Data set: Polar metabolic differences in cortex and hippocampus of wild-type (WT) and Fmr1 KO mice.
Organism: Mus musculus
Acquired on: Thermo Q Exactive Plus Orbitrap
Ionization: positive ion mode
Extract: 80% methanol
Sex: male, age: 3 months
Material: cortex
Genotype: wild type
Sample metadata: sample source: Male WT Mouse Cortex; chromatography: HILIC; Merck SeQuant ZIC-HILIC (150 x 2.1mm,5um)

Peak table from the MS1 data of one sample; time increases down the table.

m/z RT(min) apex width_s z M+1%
192.160 2.11 4.6e4 13 - -
196.097 2.13 1.8e5 19 - -
652.300 2.13 1.6e5 12 - -
863.925 2.13 1.5e5 10 - -
863.860 2.13 1.4e5 10 - -
762.405 2.13 1.1e5 12 - -
219.113 2.13 1.1e5 14 - -
681.995 2.13 1.0e5 15 - -
681.903 2.13 1.0e5 9 - -
152.107 2.13 7.5e4 35 - -
551.280 2.13 6.6e4 25 - -
187.144 2.13 6.3e4 25 - -
278.038 2.16 3.8e5 7 - -
308.091 2.16 3.2e5 44 - -
105.954 2.16 2.7e5 7 - -
231.043 2.16 2.3e5 25 - -
280.036 2.16 1.5e5 9 - -
290.074 2.16 1.3e5 7 - -
128.107 2.16 1.0e5 54 - -
295.165 2.16 9.1e4 32 - -
222.116 2.16 8.0e4 46 - -
707.539 2.16 5.8e4 20 - -
156.102 2.18 8.5e4 44 - -
210.112 2.18 5.9e4 49 - -
219.174 2.18 5.8e4 48 - -
810.243 2.21 6.4e4 10 - -
212.087 2.23 1.6e5 39 - -
74.072 2.23 1.3e5 7 - -
212.085 2.23 1.3e5 42 - -
219.080 2.23 1.2e5 25 - -
136.076 2.23 9.2e4 39 - -
165.112 2.23 7.4e4 17 - -
129.139 2.23 6.6e4 9 - -
212.081 2.23 6.4e4 15 - -
174.112 2.23 6.4e4 32 - -
195.102 2.23 5.7e4 20 - -
304.212 2.23 5.6e4 17 - -
120.066 2.23 4.4e4 19 - -
167.070 2.23 3.9e4 10 - -
212.091 2.25 2.4e5 39 - -
